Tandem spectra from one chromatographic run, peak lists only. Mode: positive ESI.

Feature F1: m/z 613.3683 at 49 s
mz_array = np.array([129.101,186.087,226.155,227.158,339.241,428.285,429.289,524.322,525.322,613.367])
intensity_array = np.array([226,114,999,168,135,374,94,210,87,404])

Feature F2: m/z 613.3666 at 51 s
mz_array = np.array([129.102,186.086,226.155,227.158,283.140,339.239,394.211,428.287,524.320,613.365])
intensity_array = np.array([264,132,999,134,75,164,85,339,166,428])

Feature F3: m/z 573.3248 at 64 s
mz_array = np.array([129.102,183.150,211.143,219.134,298.179,316.186,317.191,337.184,355.188,573.326])
intensity_array = np.array([698,612,510,118,101,999,145,130,111,538])

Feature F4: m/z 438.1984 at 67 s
mz_array = np.array([120.080,121.083,131.082,159.076,160.081,177.102,205.098,216.098,223.109,335.172])
intensity_array = np.array([999,130,151,364,57,474,138,264,237,75])

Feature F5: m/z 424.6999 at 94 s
mz_array = np.array([70.066,110.072,120.081,136.075,175.120,191.118,255.140,272.168,288.082,343.210])
intensity_array = np.array([75,69,999,177,88,99,145,66,105,129])

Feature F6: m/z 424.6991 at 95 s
mz_array = np.array([70.066,120.081,136.075,175.120,191.116,212.097,255.144,272.171,288.085,343.211])
intensity_array = np.array([84,999,122,94,174,91,157,109,75,95])

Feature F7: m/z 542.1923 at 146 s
mz_array = np.array([129.101,136.076,150.057,193.096,213.087,247.079,251.101,265.084,279.096,393.137])
intensity_array = np.array([90,999,97,82,103,96,93,149,201,102])

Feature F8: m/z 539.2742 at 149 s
mz_array = np.array([129.103,136.075,150.057,173.129,201.124,265.082,278.116,279.096,393.137,446.191])
intensity_array = np.array([169,999,97,80,172,108,69,120,72,74])

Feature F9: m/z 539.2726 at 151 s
mz_array = np.array([86.097,136.075,173.127,201.122,251.105,265.083,278.114,279.098,311.123,539.266])
intensity_array = np.array([70,999,53,98,73,149,60,106,78,61])

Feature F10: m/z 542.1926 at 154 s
mz_array = np.array([136.075,137.079,150.057,201.123,229.118,244.092,251.102,265.087,279.101,393.139])
intensity_array = np.array([999,99,106,195,114,165,89,83,127,89])

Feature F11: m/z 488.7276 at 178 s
mz_array = np.array([120.080,121.084,177.101,205.097,255.145,272.171,276.133,288.082,343.210,458.235])
intensity_array = np.array([999,76,127,83,307,112,101,88,257,125])

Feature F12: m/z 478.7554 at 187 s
mz_array = np.array([147.113,155.081,169.133,201.123,202.126,229.116,299.135,321.184,343.234,400.255])
intensity_array = np.array([100,140,106,999,149,178,107,152,93,91])

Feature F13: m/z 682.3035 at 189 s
mz_array = np.array([136.076,201.123,221.092,292.130,336.118,337.119,464.176,549.261,554.246,577.262])
intensity_array = np.array([999,162,123,121,617,123,250,120,107,229])

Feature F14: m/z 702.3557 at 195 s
mz_array = np.array([244.127,261.159,296.149,332.194,402.213,419.241,420.242,528.301,700.316,702.357])
intensity_array = np.array([278,129,73,78,86,540,174,195,94,999])

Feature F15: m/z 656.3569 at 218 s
mz_array = np.array([183.148,186.086,211.142,261.143,283.138,324.226,368.228,396.221,471.278,509.306])
intensity_array = np.array([614,588,745,331,743,344,390,648,999,272])

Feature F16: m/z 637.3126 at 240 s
mz_array = np.array([120.079,129.101,157.096,201.121,263.100,304.162,419.187,420.192,504.276,532.269])
intensity_array = np.array([897,900,999,444,947,320,976,313,269,260])

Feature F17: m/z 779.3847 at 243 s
mz_array = np.array([313.111,331.120,416.210,426.194,444.206,563.277,573.261,591.270,690.338,779.383])
intensity_array = np.array([591,464,586,627,794,485,484,999,825,717])

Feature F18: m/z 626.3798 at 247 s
mz_array = np.array([129.100,198.122,226.116,339.198,470.293,471.298,541.003,622.021,623.024,624.026])
intensity_array = np.array([63,52,271,72,177,62,88,42,999,262])

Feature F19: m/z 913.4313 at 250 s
mz_array = np.array([187.142,215.137,263.136,445.189,516.260,526.244,544.256,554.266,657.336,913.431])
intensity_array = np.array([719,413,387,999,439,399,755,602,279,657])

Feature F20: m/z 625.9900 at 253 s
mz_array = np.array([86.096,129.100,541.001,622.020,623.024,624.026])
intensity_array = np.array([57,69,92,183,999,167])

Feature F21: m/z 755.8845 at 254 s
mz_array = np.array([161.072,189.066,213.084,318.107,344.177,345.180,512.264,597.335,597.837,682.407])
intensity_array = np.array([398,345,309,169,999,191,311,674,412,220])

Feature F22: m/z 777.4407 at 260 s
mz_array = np.array([120.079,260.193,261.120,288.130,332.156,401.176,402.179,419.185,500.245,777.440])
intensity_array = np.array([105,113,241,97,250,412,87,198,190,999])

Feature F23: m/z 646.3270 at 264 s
mz_array = np.array([86.095,120.079,129.101,187.142,227.170,243.130,272.154,333.058,334.059,337.100])
intensity_array = np.array([151,211,143,121,112,107,127,999,227,103])

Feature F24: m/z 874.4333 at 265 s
mz_array = np.array([120.079,175.106,276.131,298.172,472.271,721.337,730.342,777.878,778.379,874.430])
intensity_array = np.array([999,375,858,503,893,409,436,493,356,676])

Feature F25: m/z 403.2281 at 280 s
mz_array = np.array([86.094,132.080,143.070,143.116,144.079,159.089,174.089,216.099,217.100,233.125])
intensity_array = np.array([72,136,109,224,60,367,175,999,115,115])

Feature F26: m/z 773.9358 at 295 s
mz_array = np.array([337.249,338.253,462.263,463.266,464.265,480.273,481.276,498.283,499.288,516.294])
intensity_array = np.array([214,58,999,288,89,267,91,151,43,52])

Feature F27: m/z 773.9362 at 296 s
mz_array = np.array([337.249,338.252,462.262,463.265,464.263,480.272,481.277,498.283,499.284,516.291])
intensity_array = np.array([218,56,999,305,92,287,90,142,47,46])

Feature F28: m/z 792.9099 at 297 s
mz_array = np.array([337.251,462.263,463.266,464.260,480.270,498.281,500.207,518.218,538.275,554.240])
intensity_array = np.array([175,999,361,113,198,112,267,177,249,135])

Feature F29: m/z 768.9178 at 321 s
mz_array = np.array([129.101,339.265,464.278,465.280,466.277,486.260,502.227,503.223,504.269,522.281])
intensity_array = np.array([106,100,999,312,120,175,203,84,132,266])

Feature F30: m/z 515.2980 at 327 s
mz_array = np.array([145.099,159.112,213.161,241.191,399.320,400.324,401.326,417.330,418.335,464.271])
intensity_array = np.array([60,79,59,49,999,326,44,106,49,41])

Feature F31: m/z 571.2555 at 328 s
mz_array = np.array([184.071,439.308,457.326,458.325,475.337,476.341,491.302,553.241,554.247,571.254])
intensity_array = np.array([31,36,97,38,424,108,30,123,39,999])

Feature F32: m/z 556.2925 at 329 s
mz_array = np.array([184.070,439.314,440.317,457.324,458.323,475.335,476.339,477.344])
intensity_array = np.array([117,85,60,360,74,999,294,46])

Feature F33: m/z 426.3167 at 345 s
mz_array = np.array([147.117,159.113,199.143,213.160,245.152,247.167,337.247,355.259,356.264,373.270])
intensity_array = np.array([56,42,47,79,67,48,62,999,290,121])

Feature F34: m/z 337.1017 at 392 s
mz_array = np.array([103.075,104.107,112.992,131.001,184.070,240.097,246.983,291.135,337.102])
intensity_array = np.array([89,110,59,71,107,92,45,41,999])

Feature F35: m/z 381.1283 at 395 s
mz_array = np.array([138.956,148.005,333.160,361.149,362.152,381.129])
intensity_array = np.array([88,59,59,261,53,999])

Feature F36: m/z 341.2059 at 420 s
mz_array = np.array([81.068,131.078,134.094,144.082,160.111,184.071,186.122,195.081,223.076,251.065])
intensity_array = np.array([393,398,524,389,411,814,434,524,999,579])

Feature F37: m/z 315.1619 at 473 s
mz_array = np.array([97.969,119.019,149.057,163.150,197.044,203.058,225.080,242.085,243.086,315.162])
intensity_array = np.array([53,55,70,37,48,50,42,37,58,999])

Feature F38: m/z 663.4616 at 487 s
mz_array = np.array([184.071,247.207,622.026,663.465])
intensity_array = np.array([52,43,161,999])

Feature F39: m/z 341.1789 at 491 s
mz_array = np.array([115.978,141.022,153.023,201.046,223.064,229.079,241.073,251.093,269.107,341.178])
intensity_array = np.array([25,25,29,37,41,31,57,68,33,999])

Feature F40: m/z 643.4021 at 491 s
mz_array = np.array([341.178,342.182,359.189])
intensity_array = np.array([999,213,106])

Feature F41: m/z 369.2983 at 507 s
mz_array = np.array([105.002,115.978,131.086,167.039,209.051,227.061,367.193,369.297])
intensity_array = np.array([63,45,49,46,64,65,999,503])

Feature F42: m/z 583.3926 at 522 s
mz_array = np.array([389.254,558.014,583.394])
intensity_array = np.array([36,113,999])

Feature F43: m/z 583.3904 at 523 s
mz_array = np.array([389.246,558.017,583.393])
intensity_array = np.array([39,151,999])

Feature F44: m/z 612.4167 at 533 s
mz_array = np.array([611.908,612.415,612.916])
intensity_array = np.array([42,999,752])

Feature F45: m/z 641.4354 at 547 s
mz_array = np.array([641.273,641.341,641.437])
intensity_array = np.array([32,31,999])

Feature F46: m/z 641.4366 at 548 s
mz_array = np.array([313.198,563.376,641.434])
intensity_array = np.array([25,27,999])

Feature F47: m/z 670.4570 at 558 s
mz_array = np.array([311.296,622.031,667.406,668.408,670.457])
intensity_array = np.array([44,76,86,45,999])

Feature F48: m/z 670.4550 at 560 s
mz_array = np.array([667.408,668.419,670.458])
intensity_array = np.array([59,21,999])

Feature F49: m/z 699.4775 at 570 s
mz_array = np.array([184.074,697.396,699.479])
intensity_array = np.array([70,47,999])

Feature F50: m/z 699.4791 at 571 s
mz_array = np.array([184.073,699.477])
intensity_array = np.array([85,999])

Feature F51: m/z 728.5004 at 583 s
mz_array = np.array([184.073,185.081,233.174,389.260,728.499])
intensity_array = np.array([142,25,33,29,999])

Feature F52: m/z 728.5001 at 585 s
mz_array = np.array([117.088,184.073,505.327,728.500])
intensity_array = np.array([16,105,21,999])

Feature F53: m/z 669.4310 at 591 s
mz_array = np.array([184.080,622.034,646.430,646.930,649.421,667.402,669.431])
intensity_array = np.array([43,87,76,42,40,178,999])

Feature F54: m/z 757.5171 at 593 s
mz_array = np.array([184.074,185.076,757.519])
intensity_array = np.array([999,45,698])

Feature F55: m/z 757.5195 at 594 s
mz_array = np.array([184.073,185.079,755.460,757.521])
intensity_array = np.array([822,75,78,999])

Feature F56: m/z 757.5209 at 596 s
mz_array = np.array([184.073,185.079,755.453,757.520])
intensity_array = np.array([577,37,42,999])

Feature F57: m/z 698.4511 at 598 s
mz_array = np.array([184.076,339.283,475.279,638.460,675.449,675.948,676.454,676.973,698.453])
intensity_array = np.array([27,24,23,29,50,55,33,23,999])

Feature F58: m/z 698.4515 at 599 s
mz_array = np.array([514.455,575.509,599.500,638.463,675.466,675.953,698.451])
intensity_array = np.array([30,38,28,22,41,67,999])

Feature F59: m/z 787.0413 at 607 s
mz_array = np.array([117.093,175.135,184.074,185.076,505.344,737.516,784.589,785.460,785.540,787.043])
intensity_array = np.array([14,12,299,23,18,13,17,14,40,999])

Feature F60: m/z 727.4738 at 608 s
mz_array = np.array([184.074,339.286,475.300,704.471,704.961,704.989,705.474,727.473])
intensity_array = np.array([94,20,20,74,28,33,25,999])

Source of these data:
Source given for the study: food metagenome
Acquired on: maXis
Run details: method: C18 RP-UHPLC, Bruker maXis Impact Q-TOF, positive mode LC-MS/MS; material: food and beverage; extract: ethanol
Data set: Global Foodomics dataset 3500
Repository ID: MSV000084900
